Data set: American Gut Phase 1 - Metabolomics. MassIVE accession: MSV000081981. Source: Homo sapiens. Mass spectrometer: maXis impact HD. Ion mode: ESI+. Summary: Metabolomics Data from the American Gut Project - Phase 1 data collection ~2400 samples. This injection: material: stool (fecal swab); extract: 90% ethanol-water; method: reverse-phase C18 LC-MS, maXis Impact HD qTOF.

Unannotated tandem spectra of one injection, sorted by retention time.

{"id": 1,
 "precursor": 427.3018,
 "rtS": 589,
 "mz": [90.978, 165.085, 253.071, 258.227, 318.815, 365.185, 411.271, 425.205, 425.427, 427.303],
 "intensity": [51, 74, 77, 61, 41, 43, 79, 69, 61, 999]}

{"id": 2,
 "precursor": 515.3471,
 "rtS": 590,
 "mz": [84.047, 98.984, 127.116, 132.103, 133.049, 176.965, 181.949, 215.125, 233.155, 281.224, 289.102, 339.188, 469.313, 512.467, 512.526, 513.376, 513.503, 515.352],
 "intensity": [59, 167, 70, 63, 54, 56, 96, 37, 59, 39, 54, 59, 56, 39, 76, 39, 85, 999]}

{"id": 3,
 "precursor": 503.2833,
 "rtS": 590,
 "mz": [117.089, 178.162, 183.053, 184.886, 198.085, 265.136, 270.797, 317.186, 321.250, 385.223, 399.235, 415.227, 441.164, 445.254, 457.280, 458.279, 459.302, 500.363, 500.871, 501.299, 501.356, 503.282],
 "intensity": [110, 62, 68, 50, 70, 35, 64, 43, 50, 43, 60, 58, 39, 46, 211, 39, 35, 62, 54, 41, 120, 999]}

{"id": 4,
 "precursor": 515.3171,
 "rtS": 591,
 "mz": [84.046, 98.070, 98.990, 115.960, 116.995, 190.899, 200.952, 202.234, 239.100, 252.873, 321.278, 435.357, 469.289, 470.408, 471.265, 473.246, 489.282, 509.688, 509.934, 512.348, 512.509, 513.346],
 "intensity": [864, 702, 567, 513, 946, 459, 459, 513, 513, 675, 594, 594, 702, 783, 946, 567, 432, 459, 432, 540, 999, 594]}

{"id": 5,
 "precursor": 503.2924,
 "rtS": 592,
 "mz": [89.062, 151.075, 198.020, 268.905, 311.301, 312.298, 357.201, 383.288, 399.373, 457.281, 458.297, 469.169, 475.291, 499.373, 500.388, 501.325, 501.384],
 "intensity": [305, 333, 486, 236, 569, 361, 416, 333, 222, 999, 333, 291, 458, 389, 472, 264, 278]}

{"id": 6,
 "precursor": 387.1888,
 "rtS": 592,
 "mz": [135.106, 197.114, 283.153, 297.274, 328.950, 341.194, 342.204, 385.210, 385.264, 385.380],
 "intensity": [278, 378, 178, 222, 266, 699, 266, 233, 999, 211]}

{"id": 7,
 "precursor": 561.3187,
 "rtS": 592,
 "mz": [101.072, 249.051, 257.270, 271.040, 277.081, 282.280, 288.206, 309.327, 310.300, 320.144, 327.341, 393.217, 415.270, 427.281, 457.280, 460.383, 480.529, 495.726, 506.271, 512.081, 515.314, 515.360, 516.313, 519.334, 522.955, 542.236, 558.289, 558.375, 558.426, 558.545, 559.247, 559.322, 559.381, 559.516, 561.324],
 "intensity": [47, 28, 28, 28, 43, 151, 28, 66, 29, 57, 40, 52, 52, 85, 43, 42, 43, 36, 31, 43, 87, 38, 48, 50, 35, 47, 33, 67, 47, 59, 47, 55, 999, 175, 561]}

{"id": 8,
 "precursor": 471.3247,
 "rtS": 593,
 "mz": [117.068, 153.051, 165.134, 334.998, 350.167, 412.067, 423.337, 455.017, 468.533, 469.187, 469.358, 469.426, 471.326],
 "intensity": [62, 75, 85, 42, 47, 47, 82, 45, 154, 70, 50, 102, 999]}

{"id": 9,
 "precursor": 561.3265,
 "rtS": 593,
 "mz": [124.088, 125.095, 133.068, 138.099, 155.145, 162.997, 171.139, 199.079, 203.063, 278.083, 281.304, 282.269, 310.306, 312.324, 326.050, 331.163, 382.164, 393.151, 399.234, 411.284, 457.275, 469.236, 469.311, 470.309, 480.324, 515.323, 516.327, 516.510, 542.403, 558.382, 558.503, 559.195, 559.290, 559.384, 559.512, 561.322],
 "intensity": [96, 58, 58, 78, 40, 58, 66, 50, 46, 42, 54, 88, 98, 42, 52, 44, 40, 46, 52, 42, 72, 40, 56, 48, 84, 168, 120, 44, 62, 42, 42, 48, 102, 703, 280, 999]}

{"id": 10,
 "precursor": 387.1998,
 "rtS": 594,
 "mz": [89.060, 90.978, 206.202, 283.155, 295.178, 297.118, 309.205, 323.277, 341.201, 351.198, 385.255, 385.291, 387.201],
 "intensity": [55, 55, 40, 48, 43, 47, 35, 57, 35, 42, 177, 170, 999]}

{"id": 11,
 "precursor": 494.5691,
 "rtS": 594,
 "mz": [85.096, 90.973, 98.989, 183.124, 199.850, 227.206, 242.286, 255.229, 267.173, 269.823, 315.238, 317.168, 329.105, 369.000, 394.188, 403.819, 425.209, 446.284, 476.474, 488.830, 491.237, 492.521, 494.564],
 "intensity": [61, 24, 42, 50, 22, 37, 48, 33, 38, 32, 25, 42, 29, 45, 29, 28, 25, 28, 26, 28, 32, 29, 999]}

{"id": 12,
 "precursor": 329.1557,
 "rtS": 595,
 "mz": [107.086, 107.973, 121.103, 162.900, 192.905, 205.869, 208.083, 208.127, 226.151, 241.150, 259.102, 283.158, 284.854, 309.259, 327.213, 327.273, 327.383, 329.159],
 "intensity": [50, 110, 101, 69, 69, 69, 57, 72, 54, 69, 54, 129, 60, 79, 85, 72, 57, 999]}

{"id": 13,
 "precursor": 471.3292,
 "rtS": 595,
 "mz": [142.123, 177.112, 412.213, 427.330, 451.326, 468.375, 468.420, 468.544, 469.253, 471.328],
 "intensity": [66, 61, 40, 77, 48, 68, 66, 35, 64, 999]}

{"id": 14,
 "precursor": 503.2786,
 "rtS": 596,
 "mz": [95.084, 100.084, 115.111, 118.083, 132.987, 157.019, 221.206, 268.969, 269.098, 305.800, 311.297, 327.211, 328.823, 333.013, 353.229, 357.192, 397.816, 399.238, 409.232, 455.260, 457.214, 457.277, 458.295, 500.266, 500.371, 501.251, 501.292, 501.352, 503.284],
 "intensity": [47, 67, 63, 63, 65, 45, 67, 40, 49, 40, 123, 36, 72, 40, 47, 47, 58, 58, 67, 36, 40, 126, 115, 47, 47, 61, 54, 173, 999]}

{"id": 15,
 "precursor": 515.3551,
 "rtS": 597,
 "mz": [78.959, 84.044, 98.991, 176.986, 181.949, 209.121, 222.142, 226.954, 256.273, 283.273, 315.001, 347.144, 351.224, 375.204, 378.033, 419.017, 451.207, 458.372, 459.138, 471.287, 481.256, 512.233, 512.420, 512.512, 513.364, 513.689, 515.356],
 "intensity": [33, 66, 55, 57, 40, 38, 46, 51, 59, 60, 60, 59, 48, 38, 48, 31, 44, 79, 37, 49, 31, 46, 46, 44, 40, 66, 999]}

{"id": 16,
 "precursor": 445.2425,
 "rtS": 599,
 "mz": [149.098, 230.116, 240.944, 275.108, 326.085, 341.201, 359.023, 399.234, 400.244, 416.221, 435.385, 442.305, 442.842, 443.301, 443.334, 445.245],
 "intensity": [59, 52, 80, 67, 83, 49, 52, 178, 59, 65, 62, 59, 49, 199, 315, 999]}

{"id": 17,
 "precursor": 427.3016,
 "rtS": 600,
 "mz": [164.927, 172.175, 177.113, 184.165, 200.196, 289.040, 336.327, 366.175, 385.156, 424.457, 425.190, 425.280, 425.320, 425.460, 427.303],
 "intensity": [43, 45, 48, 48, 98, 43, 54, 41, 52, 177, 43, 50, 36, 82, 999]}

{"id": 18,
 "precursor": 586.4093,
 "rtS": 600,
 "mz": [80.948, 198.152, 227.201, 239.085, 256.172, 279.276, 280.266, 311.289, 355.383, 419.124, 455.992, 467.511, 477.760, 522.510, 525.259, 539.430, 565.368, 583.398, 583.462, 583.857, 583.897, 584.574, 586.411],
 "intensity": [102, 123, 102, 128, 102, 143, 92, 128, 108, 118, 123, 179, 87, 154, 82, 102, 118, 159, 108, 251, 154, 82, 999]}

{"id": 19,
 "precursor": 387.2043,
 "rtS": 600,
 "mz": [132.988, 216.927, 283.163, 341.196, 342.156, 353.185, 371.225, 385.255, 385.405],
 "intensity": [250, 174, 212, 553, 189, 288, 151, 999, 174]}

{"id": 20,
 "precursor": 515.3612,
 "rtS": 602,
 "mz": [84.048, 95.083, 200.936, 215.160, 230.250, 283.260, 285.179, 349.164, 377.217, 399.261, 431.352, 449.162, 458.278, 469.299, 473.235, 473.276, 479.324, 509.740, 512.516, 512.684, 513.332, 513.518],
 "intensity": [578, 473, 894, 657, 473, 683, 473, 736, 447, 525, 525, 552, 604, 500, 500, 683, 473, 420, 999, 552, 999, 420]}

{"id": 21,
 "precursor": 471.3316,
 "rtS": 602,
 "mz": [105.072, 131.086, 133.107, 301.003, 313.121, 333.293, 375.696, 388.010, 425.290, 443.326, 455.162, 457.767, 468.361, 468.434, 468.493, 468.540, 469.237, 469.337, 469.525, 471.331],
 "intensity": [91, 64, 102, 77, 69, 56, 75, 72, 72, 59, 56, 48, 48, 56, 48, 171, 48, 75, 45, 999]}

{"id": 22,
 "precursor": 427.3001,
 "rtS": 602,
 "mz": [90.979, 114.055, 121.098, 165.096, 258.283, 343.241, 385.183, 392.232, 423.967, 425.289, 425.450, 427.305],
 "intensity": [95, 53, 74, 69, 63, 100, 90, 58, 42, 63, 50, 999]}

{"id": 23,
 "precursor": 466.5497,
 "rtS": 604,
 "mz": [167.054, 169.103, 216.925, 243.286, 255.228, 271.120, 299.061, 301.054, 329.172, 372.030, 400.247, 407.233, 427.936, 435.336, 464.275, 464.416],
 "intensity": [999, 593, 843, 687, 656, 687, 874, 656, 562, 718, 874, 843, 625, 843, 749, 780]}

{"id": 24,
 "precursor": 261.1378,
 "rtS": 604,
 "mz": [90.978, 199.150, 208.883, 259.282],
 "intensity": [999, 852, 500, 911]}

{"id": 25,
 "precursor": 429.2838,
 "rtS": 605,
 "mz": [90.976, 158.950, 262.988, 299.208, 311.296, 342.333, 359.112, 365.396, 370.234, 427.300, 427.364, 429.280],
 "intensity": [148, 55, 50, 63, 113, 50, 58, 63, 55, 999, 108, 648]}

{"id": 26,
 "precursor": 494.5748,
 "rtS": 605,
 "mz": [90.975, 98.982, 137.922, 140.971, 175.075, 183.081, 190.868, 203.108, 267.178, 270.307, 273.806, 339.092, 377.218, 414.979, 415.813, 419.836, 421.084, 421.903, 441.215, 451.002, 471.781, 489.032, 492.293, 492.544],
 "intensity": [266, 999, 233, 233, 233, 211, 211, 333, 244, 244, 278, 178, 211, 266, 222, 311, 189, 200, 200, 233, 266, 189, 178, 400]}

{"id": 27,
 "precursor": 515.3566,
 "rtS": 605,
 "mz": [137.004, 171.128, 415.983, 422.015, 452.872, 457.276, 457.351, 469.311, 470.309, 512.333, 512.361, 512.497, 513.414, 513.512, 513.683, 515.356],
 "intensity": [39, 35, 52, 42, 33, 48, 35, 39, 42, 56, 52, 35, 35, 73, 33, 999]}

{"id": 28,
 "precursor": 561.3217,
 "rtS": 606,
 "mz": [90.977, 124.088, 125.087, 158.967, 160.955, 177.078, 225.197, 240.244, 261.248, 282.276, 283.066, 291.111, 309.280, 309.330, 310.315, 330.842, 341.282, 354.260, 411.273, 415.192, 429.202, 457.288, 458.282, 479.325, 515.322, 516.313, 516.976, 522.925, 540.609, 558.487, 559.134, 559.282, 559.380, 559.527, 559.749, 561.325],
 "intensity": [30, 48, 27, 28, 64, 49, 33, 42, 33, 49, 46, 45, 40, 34, 78, 40, 37, 31, 25, 33, 30, 33, 30, 79, 127, 72, 46, 28, 49, 30, 46, 52, 960, 193, 33, 999]}

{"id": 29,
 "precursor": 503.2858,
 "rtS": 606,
 "mz": [219.138, 334.945, 353.227, 364.296, 411.283, 425.845, 437.230, 447.266, 457.279, 458.297, 459.299, 496.851, 501.291, 501.335, 501.367, 503.282],
 "intensity": [33, 33, 27, 49, 26, 40, 26, 33, 231, 30, 52, 30, 33, 94, 78, 999]}

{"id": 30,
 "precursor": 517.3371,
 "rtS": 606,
 "mz": [84.046, 98.983, 124.938, 268.848, 301.016, 311.116, 328.996, 332.886, 333.109, 383.010, 411.282, 464.288, 479.315, 514.532, 515.320, 515.358, 515.781, 517.343],
 "intensity": [92, 34, 34, 45, 49, 51, 51, 36, 51, 34, 38, 42, 125, 29, 381, 999, 40, 143]}

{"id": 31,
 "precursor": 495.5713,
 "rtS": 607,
 "mz": [83.011, 98.983, 169.133, 175.149, 203.120, 230.244, 256.912, 267.178, 288.806, 320.246, 355.959, 357.143, 375.191, 377.200, 421.206, 435.360, 436.363, 445.001, 476.406, 477.820, 492.556, 492.776, 493.226, 493.561, 495.571],
 "intensity": [71, 49, 69, 56, 64, 40, 51, 62, 47, 71, 84, 53, 42, 38, 42, 49, 64, 60, 71, 42, 36, 44, 127, 75, 999]}

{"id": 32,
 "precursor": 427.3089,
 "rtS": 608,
 "mz": [198.015, 215.088, 271.086, 382.324, 386.976, 425.156, 425.234, 425.287, 427.304],
 "intensity": [44, 49, 61, 54, 42, 42, 46, 103, 999]}

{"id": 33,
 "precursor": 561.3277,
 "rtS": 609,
 "mz": [90.974, 124.084, 153.053, 226.956, 229.008, 257.113, 281.330, 282.277, 294.278, 310.307, 331.048, 344.776, 394.975, 458.272, 479.307, 493.362, 494.988, 495.034, 515.250, 515.320, 515.922, 516.324, 519.262, 558.296, 558.399, 558.570, 558.979, 559.381, 559.479, 559.521, 561.328],
 "intensity": [28, 42, 25, 48, 34, 26, 26, 111, 25, 70, 41, 41, 23, 25, 29, 39, 34, 35, 35, 135, 26, 47, 26, 32, 39, 42, 28, 999, 28, 285, 958]}

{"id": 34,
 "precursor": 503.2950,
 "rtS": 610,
 "mz": [153.056, 187.150, 242.286, 248.861, 305.000, 335.234, 343.073, 353.269, 364.997, 400.235, 418.998, 435.121, 441.201, 457.255, 458.290, 459.284, 465.266, 473.168, 501.331, 501.369],
 "intensity": [183, 204, 387, 226, 172, 258, 290, 204, 301, 226, 236, 279, 301, 269, 183, 183, 344, 279, 999, 505]}

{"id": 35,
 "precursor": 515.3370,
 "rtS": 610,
 "mz": [84.046, 89.053, 98.984, 178.126, 181.946, 231.894, 256.264, 265.121, 283.256, 349.188, 385.147, 403.888, 455.336, 459.344, 466.939, 469.310, 469.368, 471.318, 480.323, 487.353, 493.015, 504.320, 512.461, 512.490, 513.005, 513.281, 513.386, 513.436],
 "intensity": [859, 280, 543, 631, 280, 421, 333, 438, 561, 315, 438, 666, 543, 280, 351, 999, 491, 403, 386, 368, 351, 456, 298, 298, 298, 491, 596, 403]}

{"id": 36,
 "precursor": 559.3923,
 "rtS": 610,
 "mz": [87.045, 135.123, 140.045, 168.079, 183.064, 200.110, 203.122, 205.109, 314.280, 320.212, 343.135, 343.218, 363.135, 371.241, 454.010, 457.342, 469.301, 482.570, 515.325, 539.411, 540.519, 549.081, 556.375, 556.425, 556.559, 557.276, 557.370, 557.406, 557.509],
 "intensity": [707, 522, 261, 430, 538, 307, 277, 384, 261, 261, 461, 430, 353, 492, 338, 507, 338, 553, 630, 246, 507, 323, 999, 307, 338, 338, 799, 799, 676]}

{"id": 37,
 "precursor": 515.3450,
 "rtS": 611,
 "mz": [98.984, 132.986, 133.027, 176.060, 202.885, 242.283, 267.144, 327.205, 333.143, 349.179, 350.205, 364.209, 370.231, 382.172, 412.364, 446.923, 447.101, 469.320, 479.311, 497.371, 513.268, 513.350, 513.411, 513.512],
 "intensity": [690, 452, 428, 428, 547, 666, 714, 476, 500, 452, 523, 523, 547, 880, 523, 595, 500, 999, 452, 571, 428, 476, 976, 381]}

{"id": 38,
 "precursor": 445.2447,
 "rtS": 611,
 "mz": [90.976, 107.968, 217.103, 270.198, 299.166, 341.188, 358.962, 359.288, 399.227, 400.237, 417.153, 443.296, 443.334, 445.239],
 "intensity": [49, 29, 40, 22, 32, 31, 45, 26, 91, 25, 35, 159, 181, 999]}

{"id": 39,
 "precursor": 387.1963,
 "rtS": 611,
 "mz": [123.117, 322.167, 341.198, 385.272, 387.199],
 "intensity": [81, 34, 146, 204, 999]}

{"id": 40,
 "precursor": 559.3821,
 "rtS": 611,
 "mz": [87.046, 123.088, 123.116, 124.087, 133.088, 139.070, 210.084, 261.179, 308.847, 411.249, 440.282, 442.253, 459.254, 474.978, 495.296, 498.291, 515.314, 516.325, 519.264, 525.510, 556.364, 556.439, 557.328, 557.366, 557.423, 557.512, 559.382],
 "intensity": [194, 101, 67, 63, 54, 36, 40, 61, 52, 40, 50, 92, 65, 43, 36, 43, 85, 112, 63, 52, 63, 47, 40, 83, 47, 54, 999]}
